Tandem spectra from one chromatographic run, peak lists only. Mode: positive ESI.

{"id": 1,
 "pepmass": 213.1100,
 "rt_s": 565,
 "mzs": [130.0831,137.0684,153.9427,158.0993,164.9176,195.1309,200.1149,213.1098],
 "intensities": [484,484,272,424,212,492,341,999]}

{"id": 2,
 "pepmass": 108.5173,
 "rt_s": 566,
 "mzs": [100.0098,105.8970],
 "intensities": [999,105]}

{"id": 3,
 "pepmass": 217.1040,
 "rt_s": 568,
 "mzs": [80.9461,82.9455,88.0377,90.9722,101.0602,120.9894,135.1179,141.0273,153.9327,158.0767,159.9241,172.0974,177.0919,182.8978,190.1272,201.0860,217.1036],
 "intensities": [107,112,8,52,66,99,59,81,41,119,49,82,80,86,77,71,999]}

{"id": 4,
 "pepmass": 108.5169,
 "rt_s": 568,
 "mzs": [90.0014,92.0459],
 "intensities": [999,546]}

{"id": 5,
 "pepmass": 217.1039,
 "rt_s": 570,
 "mzs": [80.9481,82.9433,90.9754,151.9464,158.0843,158.1068,169.9436,172.0988,172.9787,173.1069,173.9370,191.1264,201.1200,217.1045],
 "intensities": [210,90,111,92,90,71,95,65,84,82,86,99,157,999]}

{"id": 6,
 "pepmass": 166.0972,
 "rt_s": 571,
 "mzs": [124.0849,125.0718,125.0885,125.1085,136.9636,148.0929,150.0630,166.0997],
 "intensities": [534,288,170,213,177,226,226,999]}

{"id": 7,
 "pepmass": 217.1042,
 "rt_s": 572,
 "mzs": [80.9464,87.0502,90.9750,138.0687,148.9378,148.9887,151.9392,153.0857,153.9774,158.0769,159.1008,175.9617,176.0910,176.9467,177.0684,177.0948,193.9927,195.8606,198.1178,202.0940,217.1045],
 "intensities": [204,135,137,56,64,90,39,20,58,77,52,57,86,67,60,61,72,38,35,69,999]}

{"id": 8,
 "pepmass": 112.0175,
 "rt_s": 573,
 "mzs": [97.0090,99.1232,100.0357,102.0098,106.0199,107.0108,109.0190,112.0158],
 "intensities": [969,484,227,833,802,848,999,848]}

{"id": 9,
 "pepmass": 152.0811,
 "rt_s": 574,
 "mzs": [83.0483,110.0676,110.1052,112.0242,115.9783,118.9645,128.9645,133.9352,133.9766,135.0718,152.0808],
 "intensities": [606,561,123,920,640,180,707,527,516,651,999]}

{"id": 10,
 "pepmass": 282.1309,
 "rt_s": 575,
 "mzs": [89.0611,101.0585,120.0751,137.0521,150.0217,154.0662,155.1265,165.1654,186.1059,186.1276,189.1229,200.1256,205.1975,208.1898,227.1404,242.1324,264.2050,280.2154,282.1338],
 "intensities": [441,393,214,220,344,262,558,276,379,358,379,255,510,365,496,269,248,220,999]}

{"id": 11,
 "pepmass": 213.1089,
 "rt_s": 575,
 "mzs": [98.9590,100.1133,113.1273,119.0600,120.0490,120.0795,130.0799,133.0900,145.0430,148.0850,163.1177,171.0079,172.0937,195.1294,198.1066,213.1060],
 "intensities": [232,213,91,218,322,177,54,277,241,132,245,241,173,173,136,999]}

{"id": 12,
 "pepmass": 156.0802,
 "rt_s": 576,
 "mzs": [95.0571,116.9739,138.9812,139.0773,139.1102,156.0807],
 "intensities": [207,245,207,192,202,999]}

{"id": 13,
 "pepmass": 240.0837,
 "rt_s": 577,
 "mzs": [148.8479,158.0793,163.9439,172.0982,181.0825,183.0782,194.0702,215.1452,240.0859],
 "intensities": [100,386,163,999,50,153,170,170,583]}

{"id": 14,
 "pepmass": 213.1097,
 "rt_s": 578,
 "mzs": [121.0989,127.0326,127.0886,129.0458,145.1004,147.0345,151.0901,170.0940,178.1174,195.0990,195.1246,197.0475,199.1010,200.0727,213.1089],
 "intensities": [480,350,410,559,430,290,130,480,160,510,559,559,490,540,999]}

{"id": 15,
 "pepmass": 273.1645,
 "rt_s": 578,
 "mzs": [80.9476,90.9773,128.0204,150.1021,203.1239,204.0656,206.1182,206.9038,214.1404,216.0676,245.9832,267.2738],
 "intensities": [999,902,601,741,644,590,483,569,569,558,676,472]}

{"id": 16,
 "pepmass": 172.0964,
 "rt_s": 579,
 "mzs": [87.0439,112.0705,113.0702,145.9902,147.0707,150.9728],
 "intensities": [999,450,540,378,333,540]}

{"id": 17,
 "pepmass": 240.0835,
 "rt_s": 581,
 "mzs": [87.0407,90.9793,95.0840,133.1080,135.0785,147.8694,152.9108,157.1058,158.0825,158.1365,172.0952,173.0961,173.1178,194.0726,200.1145,211.1888,215.1710,237.9279,237.9923,240.0806],
 "intensities": [70,185,56,140,166,177,135,121,182,76,412,121,154,70,79,174,143,79,36,999]}

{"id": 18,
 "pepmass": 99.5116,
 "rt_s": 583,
 "mzs": [80.9395],
 "intensities": [999]}

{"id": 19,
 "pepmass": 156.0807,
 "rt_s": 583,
 "mzs": [97.0755,139.0607,156.0800],
 "intensities": [250,187,999]}

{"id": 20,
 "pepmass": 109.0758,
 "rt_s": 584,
 "mzs": [96.0461,109.0776],
 "intensities": [173,999]}

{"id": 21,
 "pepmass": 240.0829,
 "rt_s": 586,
 "mzs": [87.0501,154.0784,158.0816,172.0955,173.0807,173.9999,182.1111,185.0918,195.0905,197.0808,200.1148,222.2237,240.0845],
 "intensities": [243,232,298,999,221,210,364,364,204,276,215,281,778]}

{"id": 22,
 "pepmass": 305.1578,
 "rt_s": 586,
 "mzs": [90.9773,113.0585,139.0982,172.0961,177.9873,213.2423,216.8981,235.8904,257.7180,262.1248,263.8915,278.1226,285.1416,305.1548],
 "intensities": [108,152,141,146,70,119,135,146,60,168,173,152,165,999]}

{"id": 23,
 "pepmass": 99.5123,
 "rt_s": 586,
 "mzs": [80.9422,99.5135],
 "intensities": [732,999]}

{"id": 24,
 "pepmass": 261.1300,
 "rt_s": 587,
 "mzs": [90.9753,123.0447,139.0138,146.0549,151.1070,161.0624,167.0689,172.0934,172.8349,173.0074,173.1015,180.9941,200.1260,204.1251,215.0867,217.1235,219.0758,219.1288,220.1186,240.7668,245.1761,261.1295],
 "intensities": [85,40,53,61,87,48,67,37,59,60,77,8,71,45,40,89,48,81,73,116,49,999]}

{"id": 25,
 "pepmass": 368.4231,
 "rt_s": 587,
 "mzs": [82.9419,95.0782,96.9208,101.0602,145.0165,162.9982,164.9839,168.9188,184.9117,188.9259,216.9185,221.0043,222.1169,233.0594,268.2625,283.2247,290.9648,301.2016,302.1415,308.1036,309.2142,312.1365,322.9261,327.2666,338.1954,349.2592,366.1354,366.2191,368.4236],
 "intensities": [69,75,51,59,71,74,49,71,43,41,43,38,66,61,67,34,43,42,49,62,58,51,65,58,107,61,41,58,999]}

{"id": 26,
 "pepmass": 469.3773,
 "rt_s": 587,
 "mzs": [90.9772,104.9764,172.0048,172.1028,191.0274,194.0866,200.9547,202.9934,208.8785,216.9217,234.1714,242.8038,244.9489,251.0566,254.0990,268.9532,276.9270,277.1024,287.1763,302.1415,306.1875,312.1541,314.1381,315.2242,341.1190,343.2188,364.9382,386.1784,401.8032,425.3334,466.3743,466.5366,467.3300,467.5276,467.5729,469.3764],
 "intensities": [273,189,150,154,167,189,321,158,220,458,185,189,172,251,163,180,172,185,475,167,251,185,150,189,255,216,145,145,163,233,145,185,150,321,282,999]}

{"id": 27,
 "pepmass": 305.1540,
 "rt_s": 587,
 "mzs": [80.9493,90.9772,107.9648,113.0617,124.0877,138.9084,158.9853,163.0287,170.9597,219.1170,225.1372,245.0641,268.2983,271.2041,303.1202,303.1617,303.2102,305.1553],
 "intensities": [410,164,131,179,58,225,109,197,173,42,121,137,131,167,167,109,149,999]}

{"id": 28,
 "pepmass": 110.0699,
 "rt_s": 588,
 "mzs": [87.0056,97.0108,110.0693],
 "intensities": [267,300,999]}

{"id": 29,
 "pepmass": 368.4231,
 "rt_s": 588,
 "mzs": [80.9476,101.0642,108.9504,109.0978,115.9590,162.9966,173.1094,191.0000,196.0301,216.9127,217.9651,231.0547,232.8956,242.9370,254.1022,282.8000,299.9514,300.8575,301.2149,303.0787,323.0833,323.8771,331.1730,349.3298,355.1463,366.2762,368.4245],
 "intensities": [71,38,58,43,43,74,43,13,38,34,66,54,45,25,53,56,31,61,51,46,43,28,53,45,21,54,999]}

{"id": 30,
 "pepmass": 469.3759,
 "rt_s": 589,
 "mzs": [157.9518,170.1224,170.9688,172.0994,206.0895,231.0880,242.0486,242.7233,254.0959,255.1046,287.1682,294.8741,332.8138,339.7950,368.2229,448.4043,465.1989,466.5425,467.3422,467.5323,469.3797],
 "intensities": [122,328,278,383,172,266,250,61,261,311,344,211,117,172,261,161,78,222,283,228,999]}

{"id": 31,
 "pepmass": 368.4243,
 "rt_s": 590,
 "mzs": [79.9029,139.0467,147.1140,163.1125,164.9201,172.0961,175.0385,184.8847,185.8834,187.1459,196.8660,202.8660,206.9809,213.9977,217.0035,217.0855,227.8418,230.9852,267.0429,285.1416,294.0895,299.1978,299.8378,302.2003,308.8928,321.8661,324.8975,348.2013,349.3261,352.8199,366.1393,366.7329,368.4229],
 "intensities": [58,53,75,48,25,69,57,27,44,59,57,25,42,26,40,43,44,61,54,53,65,40,60,52,59,42,45,26,37,43,60,58,999]}

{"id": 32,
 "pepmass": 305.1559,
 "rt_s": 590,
 "mzs": [90.9761,122.0742,162.9957,169.0481,204.1138,226.1197,228.7850,245.1637,249.1452,256.9686,262.9139,265.8877,281.9015,287.1121,303.1376,305.1559],
 "intensities": [410,186,171,160,167,186,198,133,125,72,148,160,220,235,148,999]}

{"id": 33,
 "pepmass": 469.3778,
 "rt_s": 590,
 "mzs": [117.0855,162.9932,172.0955,184.8874,185.1307,188.0307,199.0981,200.9520,203.1068,226.9515,228.0429,254.1058,274.9293,287.1693,287.2098,301.1128,305.7390,323.1298,353.0291,396.2163,409.2009,450.4145,451.3568,466.5161,466.5548,467.2335,467.2678,467.3606,467.3981,467.5257,469.3733],
 "intensities": [187,98,247,55,60,280,153,200,149,242,225,264,221,153,136,170,230,149,187,225,111,119,230,89,149,200,77,183,170,196,999]}

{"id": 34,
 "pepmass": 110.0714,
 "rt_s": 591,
 "mzs": [88.0061,97.0089,106.0157,110.0731],
 "intensities": [185,268,273,999]}

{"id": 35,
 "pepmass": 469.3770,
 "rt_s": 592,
 "mzs": [104.9683,115.1192,118.9688,181.0905,216.9230,254.0973,255.1078,268.0966,277.9106,281.8381,285.8874,287.1728,301.1473,301.2060,306.0555,313.0188,319.2075,328.1629,342.0083,364.2020,400.8357,401.2258,404.8256,407.1929,416.8082,453.3516,466.5301,467.3496,467.3979,467.5387,469.3786],
 "intensities": [257,383,269,251,275,239,317,180,353,144,239,185,239,90,215,299,221,221,36,221,227,299,227,185,502,443,485,197,347,138,999]}

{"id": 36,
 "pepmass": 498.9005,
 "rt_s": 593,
 "mzs": [90.9735,90.9868,115.1107,133.0876,141.0888,158.9622,172.0987,184.8847,186.1166,190.2370,197.9721,202.0006,203.1776,205.1090,212.0827,226.9523,226.9845,235.9057,252.8680,254.0896,255.0570,268.1096,274.9590,285.0041,294.9328,296.8677,304.8776,306.1598,319.1258,348.9473,386.8547,401.7874,430.9317,496.4625,497.3133,498.9060],
 "intensities": [504,465,495,534,534,633,999,356,475,870,574,485,455,554,495,386,564,405,297,317,336,495,534,405,504,495,386,386,366,524,386,405,564,307,465,326]}

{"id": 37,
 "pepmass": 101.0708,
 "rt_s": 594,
 "mzs": [93.0577,101.0703],
 "intensities": [98,999]}

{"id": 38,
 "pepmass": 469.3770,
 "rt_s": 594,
 "mzs": [95.0822,191.0853,200.9425,206.8952,226.9424,229.7935,255.1524,267.0951,268.9729,271.1487,272.1709,288.1810,288.8361,317.2112,330.9707,339.1469,380.3217,384.0916,397.3728,410.2554,422.3502,451.3645,460.3070,466.3747,466.5312,467.3068,467.3532,467.5428,467.7968,467.8441,469.3725],
 "intensities": [162,136,100,195,139,88,106,115,85,127,118,121,156,189,68,121,112,97,147,109,80,159,80,38,141,59,130,112,180,133,999]}

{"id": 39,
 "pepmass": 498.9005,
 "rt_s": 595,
 "mzs": [90.9779,98.9175,102.8831,114.1381,158.9628,159.9680,173.1436,209.0943,225.0301,226.9507,227.2063,227.9530,230.9673,258.9516,268.1195,294.9445,297.0529,306.8944,340.4222,354.1246,362.9248,362.9527,363.9291,395.2201,423.1188,430.9205,432.8365,451.3562,485.3373,485.6571,496.4008,496.5692,497.3004,497.3713],
 "intensities": [257,98,110,89,615,235,142,86,84,999,38,46,67,96,230,127,130,113,166,79,391,173,86,86,65,77,130,86,62,74,98,89,70,110]}

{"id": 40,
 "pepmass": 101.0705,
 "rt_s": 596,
 "mzs": [82.9143,101.0729],
 "intensities": [317,999]}

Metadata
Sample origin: Homo sapiens
Instrument: maXis
Study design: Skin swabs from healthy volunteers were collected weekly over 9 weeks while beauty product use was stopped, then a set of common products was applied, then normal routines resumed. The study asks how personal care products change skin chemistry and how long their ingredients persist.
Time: week 0
Material: skin swab, Foot
Method: C18 positive ESI, maXis Q-TOF
Clinical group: healthy
Treatment: personal products before study
Dataset: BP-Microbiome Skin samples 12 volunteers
